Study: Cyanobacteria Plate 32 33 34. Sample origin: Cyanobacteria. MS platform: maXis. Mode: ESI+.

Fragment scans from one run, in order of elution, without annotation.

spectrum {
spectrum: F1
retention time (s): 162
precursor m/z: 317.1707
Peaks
315.1996  39
300.1420  29
299.1759  31
298.1810  100
269.0921  34
252.1539  34
240.1469  32
197.1313  37
185.1265  34
182.0848  39
180.9846  30
172.1317  48
162.9716  28
157.1346  96
138.0884  31
137.0445  33
121.0631  67
105.0314  37
}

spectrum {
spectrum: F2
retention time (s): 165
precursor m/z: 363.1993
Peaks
363.1998  100
361.2661  4
361.2115  15
347.2059  3
347.1555  3
305.1548  4
301.1160  4
267.1398  4
246.1048  3
239.1501  8
230.1397  3
227.1180  3
213.0667  4
203.1227  3
160.0774  4
150.0906  3
137.0459  15
105.0683  5
}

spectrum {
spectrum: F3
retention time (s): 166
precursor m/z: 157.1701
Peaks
157.1705  100
146.0058  5
128.0701  16
101.1059  5
97.0281  11
}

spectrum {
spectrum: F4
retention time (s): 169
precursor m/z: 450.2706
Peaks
450.2662  25
448.2287  8
448.2141  11
328.2039  22
327.2023  100
288.1511  7
283.1746  33
239.1447  7
175.0973  13
165.0544  9
156.0795  7
151.0746  10
148.0787  8
147.0645  7
133.0857  17
130.0625  7
107.0493  23
105.0707  11
}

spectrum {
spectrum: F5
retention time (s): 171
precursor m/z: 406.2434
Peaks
406.2450  6
284.1801  14
283.1765  100
226.1194  8
181.1162  5
180.1133  36
177.1122  4
133.0855  6
107.0487  7
}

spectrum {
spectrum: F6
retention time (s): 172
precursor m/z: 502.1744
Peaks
499.2513  9
390.0918  7
389.0896  32
387.0922  23
385.0954  44
384.0999  8
383.0971  29
300.0064  45
298.0080  40
272.0110  35
270.0126  36
245.0187  9
244.0166  100
243.0201  10
242.0182  91
214.9895  36
212.9911  29
163.0994  14
}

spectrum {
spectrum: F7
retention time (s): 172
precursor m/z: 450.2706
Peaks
450.2684  14
328.2052  17
327.2014  100
134.0972  9
133.0857  7
107.0502  4
}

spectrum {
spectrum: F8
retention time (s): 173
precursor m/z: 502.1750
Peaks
499.2521  8
393.2103  8
389.0898  28
387.0927  21
386.0972  7
385.0951  34
383.0973  26
300.0063  46
298.0082  28
272.0112  40
270.0132  34
245.0194  13
244.0164  100
243.0207  10
242.0185  89
214.9896  32
212.9916  28
163.0994  14
}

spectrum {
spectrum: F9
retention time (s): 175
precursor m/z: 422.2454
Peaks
422.2456  100
261.1308  4
240.1354  14
195.1316  8
194.1296  85
126.0658  5
}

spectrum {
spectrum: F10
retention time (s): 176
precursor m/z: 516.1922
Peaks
403.1073  40
401.1085  33
386.0992  14
385.0972  81
384.1009  13
383.0985  53
300.0073  70
298.0090  59
272.0121  70
270.0139  66
245.0199  18
244.0179  100
243.0220  18
242.0198  100
214.9903  55
212.9924  55
163.0995  23
134.0727  10
}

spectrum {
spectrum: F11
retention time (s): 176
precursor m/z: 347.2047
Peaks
347.2043  100
345.1935  4
304.1436  4
303.1357  22
285.1548  6
285.1248  10
261.1324  7
258.1357  5
257.1288  15
243.1151  5
240.1170  3
233.1290  6
229.1317  9
227.0840  4
212.1067  4
201.1123  5
190.1219  5
105.0710  8
}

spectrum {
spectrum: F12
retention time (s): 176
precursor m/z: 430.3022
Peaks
430.3024  51
428.1945  13
340.2033  20
339.2020  100
265.1621  17
253.1660  23
221.1381  21
219.1214  19
217.1042  33
177.1122  43
177.0912  35
175.0964  73
163.0945  35
161.0968  19
133.0877  33
131.0713  22
119.0486  14
105.0687  15
}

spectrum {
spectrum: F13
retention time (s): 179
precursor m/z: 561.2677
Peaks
561.2666  69
559.2955  15
558.2921  10
462.6995  13
461.7042  21
454.6925  10
389.0903  13
387.0908  15
350.1887  18
349.1841  100
244.0148  16
242.0174  11
188.1270  20
162.0995  11
137.0448  16
134.0983  15
129.1025  14
105.0824  11
}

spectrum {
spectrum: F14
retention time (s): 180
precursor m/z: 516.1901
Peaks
403.1058  19
401.1080  13
386.0965  7
385.0954  44
384.0990  6
383.0981  24
305.1577  14
300.0071  31
298.0086  26
272.0109  33
270.0128  32
245.0198  11
244.0164  100
243.0213  12
242.0185  91
214.9897  34
212.9916  29
163.0990  13
}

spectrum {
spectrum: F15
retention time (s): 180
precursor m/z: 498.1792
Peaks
498.1795  100
496.1821  63
383.0959  10
298.0092  7
297.2058  29
244.0145  9
242.0173  23
241.1436  26
240.1358  14
212.9906  9
200.9755  8
198.9759  10
195.1328  25
194.1292  77
134.0961  7
127.0736  9
126.0652  18
105.0674  8
}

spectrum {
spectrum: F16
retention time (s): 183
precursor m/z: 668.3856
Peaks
668.3845  27
537.2910  20
536.2448  17
465.2668  15
437.2459  30
436.2438  100
383.0955  22
352.1865  91
347.1634  14
324.1913  17
267.1570  26
251.1398  39
249.1477  27
223.1450  16
169.1041  13
168.1012  75
140.1064  64
134.0945  13
}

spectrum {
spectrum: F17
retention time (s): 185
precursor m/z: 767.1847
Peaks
405.1988  4
404.1997  8
386.0967  20
385.0953  92
384.0996  16
383.0970  100
357.0992  11
356.1133  4
355.1009  10
312.0799  4
245.0162  5
244.0164  18
242.0183  15
205.0789  5
200.9740  8
198.9752  8
184.1214  5
134.0965  6
}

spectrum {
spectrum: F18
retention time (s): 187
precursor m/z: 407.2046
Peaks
407.2048  47
405.2495  49
387.2390  5
138.0482  11
137.0460  100
}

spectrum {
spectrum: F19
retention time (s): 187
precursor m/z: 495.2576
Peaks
495.2586  100
493.2471  7
357.7004  6
349.1848  5
347.1766  6
321.1302  6
305.1524  20
243.1187  21
225.1125  6
215.0872  5
199.0960  9
194.1271  12
156.0744  7
155.0663  11
151.0737  6
141.0517  6
134.0965  12
127.0380  10
}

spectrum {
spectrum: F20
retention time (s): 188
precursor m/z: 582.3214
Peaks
582.3201  86
575.8103  23
575.3141  56
545.2552  19
494.2827  29
493.7807  23
486.7717  17
436.2442  34
369.1543  24
335.1770  17
334.1760  44
251.1404  19
242.0145  18
224.1038  26
173.0796  26
168.1027  76
150.0904  100
140.1065  78
}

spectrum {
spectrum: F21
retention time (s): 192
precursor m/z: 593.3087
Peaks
583.3230  46
582.8208  60
582.3207  88
568.8285  17
526.2756  21
525.7760  27
493.7799  26
436.2465  41
352.1849  19
337.1859  15
334.1776  71
309.1821  22
307.1852  17
251.1378  32
224.1011  32
168.1017  90
150.0910  69
140.1066  100
}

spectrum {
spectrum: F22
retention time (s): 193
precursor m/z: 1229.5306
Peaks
1229.5317  21
1227.5436  15
632.3633  16
519.2775  15
481.0885  19
479.0939  15
447.2650  13
437.2475  16
436.2420  42
352.1903  14
335.1776  18
334.1760  100
251.1373  19
224.1024  18
223.1454  16
169.1052  15
168.1024  93
140.1071  19
}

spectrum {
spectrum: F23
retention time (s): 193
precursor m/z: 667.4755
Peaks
667.4784  100
664.3513  9
649.4642  9
553.4194  7
457.2617  9
437.2458  8
349.1901  12
339.1712  6
324.1918  7
279.1589  6
251.1411  8
244.0139  7
229.9972  7
184.1401  6
168.0996  10
150.0883  8
137.0451  9
134.0959  12
}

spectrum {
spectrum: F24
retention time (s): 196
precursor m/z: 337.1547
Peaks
301.2173  7
256.1979  4
255.1887  5
214.0900  4
188.0511  7
181.0986  8
148.0801  11
135.0986  9
134.0962  100
129.0833  4
120.0777  8
119.0713  9
105.0681  13
103.0517  7
98.0594  7
}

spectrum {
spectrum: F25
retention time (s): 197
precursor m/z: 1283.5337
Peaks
1283.5361  100
1281.5374  68
1244.5518  7
1243.5392  15
1098.4291  8
1097.4330  10
1096.4233  8
633.3714  6
632.3542  11
557.7019  7
557.1977  6
481.0879  11
437.2447  11
436.2422  17
334.1752  22
251.1358  9
168.1014  15
140.1076  7
}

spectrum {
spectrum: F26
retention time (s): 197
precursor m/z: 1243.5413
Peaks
1243.5424  29
1241.5391  20
632.3690  11
519.2786  27
481.0915  18
479.0910  20
447.2597  12
436.2437  49
408.2466  23
352.1857  14
335.1791  20
334.1759  100
251.1365  28
241.1537  12
224.1007  16
223.1434  14
168.1012  66
140.1072  26
}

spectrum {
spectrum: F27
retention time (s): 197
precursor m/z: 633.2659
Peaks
623.2787  21
622.7766  48
622.2759  100
621.7759  37
621.2734  49
565.7389  12
494.2797  13
493.7795  14
436.2454  17
352.1870  14
334.1756  44
251.1393  13
229.9986  27
228.0007  23
224.1027  14
186.1119  12
168.1018  64
140.1065  64
}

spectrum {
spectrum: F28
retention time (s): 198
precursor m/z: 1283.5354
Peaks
1283.5319  100
1281.5376  99
1245.5697  12
1244.5387  18
1243.5367  14
1099.4325  10
1098.4271  17
1097.4224  12
1096.4337  20
632.3677  14
437.2440  20
436.2423  21
336.1789  8
335.1781  13
334.1775  30
251.1374  14
169.1046  13
168.1017  14
}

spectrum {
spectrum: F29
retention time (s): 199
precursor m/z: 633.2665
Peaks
623.2791  22
622.7776  38
622.2761  100
621.7773  40
621.2765  40
565.7365  14
493.7807  16
465.2685  10
436.2433  21
352.1859  13
334.1763  44
251.1371  14
229.9994  38
228.0014  19
224.1023  14
168.1017  66
140.1066  74
113.0705  12
}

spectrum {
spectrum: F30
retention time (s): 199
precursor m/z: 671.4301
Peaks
454.3441  12
453.3424  33
341.2609  18
340.2596  100
213.1598  11
210.1485  7
185.1643  12
100.1119  16
}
